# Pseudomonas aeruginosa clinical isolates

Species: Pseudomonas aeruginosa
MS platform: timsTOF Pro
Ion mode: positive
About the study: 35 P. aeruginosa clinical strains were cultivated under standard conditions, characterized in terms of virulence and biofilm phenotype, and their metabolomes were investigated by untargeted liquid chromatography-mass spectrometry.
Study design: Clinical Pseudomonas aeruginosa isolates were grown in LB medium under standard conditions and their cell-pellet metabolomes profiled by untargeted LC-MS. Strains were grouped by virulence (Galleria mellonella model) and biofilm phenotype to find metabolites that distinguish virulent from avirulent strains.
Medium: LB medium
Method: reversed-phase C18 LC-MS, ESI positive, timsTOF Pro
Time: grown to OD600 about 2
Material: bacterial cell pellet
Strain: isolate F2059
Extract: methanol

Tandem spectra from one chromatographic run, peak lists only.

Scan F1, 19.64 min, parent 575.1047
intense: [69.0703; 89.0593; 90.9772; 99.1019; 101.0702; 133.0895; 142.9399; 158.9640; 183.1714; 184.9207; 186.1276; 189.0998; 200.1486; 224.8762; 226.9629; 233.9097; 242.9233; 294.2244; 299.2666; 341.2547; 366.2191; 427.3279; 435.3151; 457.3664; 496.8243; 517.3480; 573.3215; 573.3470; 573.5201; 575.1085]

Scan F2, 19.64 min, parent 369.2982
intense: [73.0469; 369.2988]
moderate: [132.1068; 159.0685; 172.0753; 266.9999]
faint: [71.0841; 83.0842; 96.9205; 96.9931; 141.0895; 147.0694; 184.0785; 186.0908; 188.0991; 189.1609; 190.9991; 228.1817; 268.9826; 300.0585; 339.0436]

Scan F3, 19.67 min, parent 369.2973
intense: [369.2973]
moderate: [73.0482; 96.9935; 97.1001; 104.0616; 107.9662; 109.9987; 179.0585; 189.9939; 194.1150; 266.9995; 310.3121]
faint: [81.0698; 90.9819; 123.0399; 142.9363; 158.0956; 170.0977; 173.0802; 176.0660; 177.0700; 181.0880; 212.1431; 250.9665; 268.9753; 281.0520]

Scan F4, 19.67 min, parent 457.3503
intense: [457.3521]
moderate: [70.0633; 184.9855]
faint: [80.9494; 175.1482; 214.1631; 236.1489; 282.1855; 299.1942; 311.1425; 348.1912; 412.2824]

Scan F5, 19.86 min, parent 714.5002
intense: [120.9661; 164.0082; 575.5018; 714.5012]
moderate: [57.0694; 71.0843; 81.0692; 85.1004; 551.5023; 573.4843; 574.4879; 671.4564; 672.4599]
faint: [53.0383; 55.0545; 58.0727; 69.0696; 79.0530; 80.9480; 83.0843; 89.0596; 90.9769; 95.0848; 109.0992; 111.1173; 121.0988; 123.1158; 145.9984; 165.1145; 172.0854; 239.2359; 384.1868; 552.5049; 576.5093; 673.4697; 712.4203]

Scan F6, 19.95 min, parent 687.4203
intense: [687.4202]
faint: [72.0808; 81.0157; 81.0697; 85.0641; 90.9762; 91.0533; 138.0933; 157.1019; 157.1237; 158.9641; 163.0933; 167.0858; 187.1095; 195.0014; 195.1195; 197.0968; 202.1160; 226.9518; 229.0484; 238.0243; 272.2050; 283.1821; 301.2136; 315.1867; 347.2532; 418.3343; 422.2732; 441.3066; 546.2739; 548.4733; 618.0104; 629.3807; 650.7176; 685.2991; 685.4426]

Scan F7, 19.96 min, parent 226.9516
intense: [90.9762]
moderate: [57.0697; 121.1047; 141.1003; 181.0837; 208.1046]

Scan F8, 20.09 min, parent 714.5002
intense: [164.0083; 671.4596; 714.4994]
moderate: [71.0863; 85.1005; 120.9666; 145.9988; 551.5025; 552.5056; 573.4839; 574.4890; 575.5029; 672.4669]
faint: [57.0697; 59.0481; 71.0492; 81.0710; 83.0844; 90.9777; 95.0872; 124.9396; 164.1533; 165.0059; 173.1357; 177.1135; 226.9529; 243.1751; 266.8741; 280.2605; 551.3002; 553.5160; 573.5540; 576.5047; 669.4321; 673.4706; 712.4191]

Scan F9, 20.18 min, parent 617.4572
intense: [617.4594]
moderate: [59.0408; 134.0883; 193.1210; 393.1470; 601.3489]
faint: [59.0878; 103.1362; 158.0198; 198.0855; 214.0900; 245.1093; 266.1909; 301.1739; 338.1906; 345.2498; 516.2277; 519.3289; 575.2512; 615.4270]

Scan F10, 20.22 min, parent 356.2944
intense: [159.0690; 172.0761; 356.2963]
moderate: [61.0099; 101.0426; 113.0803; 130.0651; 160.0720; 173.0791; 186.0930]
faint: [59.0623; 62.0108; 71.0841; 89.0403; 90.9768; 99.0642; 102.0413; 103.0380; 120.0484; 121.0844; 128.0473; 131.0728; 146.0621; 148.0651; 153.1091; 158.0593; 165.0685; 167.0736; 187.0887; 190.1667; 214.1224; 219.1341; 236.1040; 256.1734; 296.2810; 322.1898]

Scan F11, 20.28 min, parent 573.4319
intense: [573.4332]
faint: [80.9467; 93.0715; 95.0111; 101.0697; 133.0857; 171.1029; 176.0697; 178.1167; 196.9861; 254.0094; 284.9596; 289.1336; 402.9075; 443.2507; 525.3594; 555.3472]

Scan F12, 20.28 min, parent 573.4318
intense: [573.4326]
moderate: [80.9480]
faint: [69.0688; 69.0781; 87.0460; 142.1225; 149.1343; 158.9681; 173.0806; 174.1274; 186.0906; 195.1039; 216.9402; 242.9210; 266.8716; 287.1486; 325.0339; 326.1767; 348.2532; 369.2188; 371.0789; 571.3793; 571.4056]

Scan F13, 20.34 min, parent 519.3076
intense: [517.3724; 519.3080]
moderate: [93.0688; 190.1062; 250.1657; 298.1508; 304.2678; 344.2672; 349.2720; 432.3686; 504.3461; 517.2927]
faint: [171.1083; 220.1079; 475.1161; 517.3268]

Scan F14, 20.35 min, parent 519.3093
intense: [519.3060]
moderate: [90.9769; 150.0344; 160.0980; 174.1292; 245.1120; 247.1234; 254.1899; 255.9319; 266.1960; 271.2578; 517.3233; 517.3710]
faint: [148.9372; 194.9988; 197.0790; 208.1042; 252.1759; 308.2359; 375.2228; 383.1812; 404.3333; 432.3673; 455.3152; 517.4642]

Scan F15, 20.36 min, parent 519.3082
intense: [517.3751; 519.3089]
moderate: [102.0540; 143.0715; 171.0902; 187.0886; 189.1043; 224.1456; 246.1487; 248.8876; 263.9563; 267.1637; 305.1901; 317.0616; 484.3148]
faint: [123.0811; 191.0788; 200.9616; 248.1346; 258.8122; 269.0398; 271.1257; 281.2144; 309.2899; 325.2123; 382.2784; 417.3346; 482.3242]

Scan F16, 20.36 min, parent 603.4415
intense: [603.4438]
moderate: [242.1110; 257.0889; 280.2042; 601.3467]
faint: [80.9471; 164.9210; 175.0754; 177.1092; 189.1028; 218.9147; 227.9698; 229.1526; 235.1317; 260.1714; 270.9819; 273.0208; 284.1306; 287.1464; 366.9010; 429.2357; 481.2502; 486.3275; 509.2673; 601.5527]

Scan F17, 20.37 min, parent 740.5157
intense: [120.9666; 164.0086; 697.4774; 740.5139]
moderate: [57.0698; 577.5200; 578.5212; 599.5007]
faint: [45.0324; 55.0533; 67.0524; 69.0693; 71.0841; 81.0722; 83.0851; 85.1003; 89.0596; 95.0836; 97.1010; 109.1004; 123.1159; 124.1231; 145.9960; 165.0130; 166.0481; 193.0845; 195.0050; 226.9502; 309.2854; 415.2188; 441.2377; 459.2458; 600.5052; 698.4859; 699.4779; 738.4965]

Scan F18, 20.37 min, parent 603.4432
intense: [603.4426]
moderate: [224.1443]
faint: [57.0683; 80.9525; 174.9267; 187.0867; 197.0814; 216.9267; 226.9520; 227.0321; 253.1365; 267.9771; 271.9828; 325.2684; 354.9043; 407.3535; 428.2648; 465.3528; 529.2794; 547.3618; 560.5231; 595.2875; 601.3605; 601.5481]

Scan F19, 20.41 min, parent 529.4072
intense: [529.4064]
faint: [57.0694; 64.9776; 69.0673; 82.9444; 106.9496; 115.0538; 145.0866; 148.0740; 170.1216; 190.1594; 204.2112; 214.1608; 218.1033; 302.1912; 360.2690; 495.3390; 506.8167; 527.3814]

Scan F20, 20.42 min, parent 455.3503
intense: [455.3491]
moderate: [46.0355; 59.0491; 86.0977; 90.9773; 101.0732; 184.9896; 195.1033; 195.1150; 218.0965; 226.9517; 283.1764; 291.1832; 314.2890; 337.2343; 361.1711; 379.2074; 437.3334; 438.3244]
faint: [158.9601]

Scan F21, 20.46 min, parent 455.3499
intense: [455.3502]
moderate: [88.0740; 90.9803; 120.0829; 158.9619; 164.9214; 174.0922; 175.0613; 184.9869; 215.1395; 320.0746; 337.2370; 338.3017; 339.2881; 343.3185; 371.3509; 423.3813; 437.3372; 453.4274]
faint: [438.3469]

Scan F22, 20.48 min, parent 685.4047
intense: [685.4032]
moderate: [57.0693]
faint: [57.0787; 80.9498; 90.9773; 140.9594; 142.1222; 159.1183; 201.0904; 214.1083; 217.1210; 219.0579; 226.9498; 227.9550; 265.9593; 280.2070; 292.9294; 353.1723; 428.9400; 475.2453; 486.4119; 510.2624; 525.2993; 531.2556; 546.8442; 546.9551; 581.3597; 627.3462; 627.4297; 683.3822]

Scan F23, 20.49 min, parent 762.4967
intense: [101.0714; 124.9378; 184.0738; 762.4958]
moderate: [67.0567; 90.9758; 118.0856; 125.0064; 142.9467; 167.9787; 176.9907; 206.8965; 211.0331; 224.9418; 226.0202; 226.9512; 415.2152; 420.8826; 463.2194; 507.2614; 591.5363; 717.0618]
faint: [69.0688; 80.9476; 156.9574; 210.9779; 242.9309; 269.1297; 292.9265; 313.2751; 327.2367; 352.8924; 352.9073; 475.2698; 688.4239; 693.3749]

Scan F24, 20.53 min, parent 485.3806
intense: [485.3803]
faint: [80.9481; 87.9765; 90.9762; 101.0710; 107.0891; 129.9895; 133.0968; 156.9540; 164.1028; 165.1099; 174.1295; 178.1143; 190.0715; 216.9201; 218.0984; 218.1889; 226.9421; 277.1794; 287.1836; 322.2173; 350.2370; 383.0203; 429.3163; 483.3497; 483.4742]

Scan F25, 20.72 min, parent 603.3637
intense: [601.3512; 603.3627]
moderate: [257.0809]
faint: [80.9485; 82.0019; 89.0578; 90.9790; 95.0856; 121.0895; 175.0755; 193.9980; 194.0220; 266.1917; 290.9431; 291.2216; 338.2820; 364.3028; 422.3738; 462.2645; 485.2674; 528.3174; 557.3439; 557.3678; 572.3013; 573.5226; 585.3558; 586.3627; 601.4276; 601.8602]

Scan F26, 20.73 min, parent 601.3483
intense: [601.3492]
faint: [45.0339; 59.0482; 83.0513; 89.0604; 90.9765; 101.0695; 106.9495; 156.9535; 158.0966; 158.9626; 175.9168; 178.9995; 179.0735; 216.1771; 228.1835; 255.2001; 285.1445; 315.1226; 327.2042; 383.2568; 389.3091; 478.9087; 532.1580; 558.6725; 585.3535; 599.3399; 599.4011]

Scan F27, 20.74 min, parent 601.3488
intense: [601.3502]
faint: [101.0711; 135.0063; 156.9548; 161.1195; 167.1077; 174.1272; 184.0758; 184.9895; 200.9541; 208.1308; 212.1433; 222.1207; 226.9486; 298.2591; 320.2321; 371.2304; 463.2382; 485.2579; 571.3495; 599.5289]

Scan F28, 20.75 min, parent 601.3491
intense: [601.3486]
moderate: [90.9776]
faint: [59.0494; 71.0854; 161.1329; 172.1143; 268.2094; 271.1152; 295.0855; 332.2394; 347.1575; 352.2144; 357.2332; 387.2464; 400.3096; 411.3246; 417.8699; 434.8901; 468.2858; 500.4260; 559.3724; 565.4271; 571.3145; 599.2449; 599.5129]

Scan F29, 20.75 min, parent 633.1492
intense: [226.9513; 633.1467]
moderate: [73.0464; 90.9770; 156.9531; 158.9647; 292.9301]
faint: [81.0682; 101.0712; 151.0511; 164.9174; 208.0312; 212.0172; 224.2235; 225.0622; 228.0488; 294.1349; 294.9265; 294.9425; 298.0213; 299.0607; 306.1675; 329.1985; 363.2946; 467.4401; 485.2564; 494.3798; 532.4829; 587.4454; 588.4442; 631.3285; 631.3909; 631.5884]

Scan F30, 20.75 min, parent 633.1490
intense: [226.9528; 633.1476]
moderate: [90.9771; 158.9622; 224.9430; 292.9290]
faint: [67.0545; 73.0464; 74.0448; 101.0779; 101.0969; 104.0712; 130.9703; 147.0664; 160.1147; 181.0925; 183.1395; 209.0277; 214.9549; 224.0670; 226.0480; 232.8951; 255.1923; 256.1604; 258.1205; 270.2186; 283.0598; 347.2912; 348.9880; 362.9191; 493.3869; 495.4114; 574.3350; 630.9704; 631.4279; 631.5927]
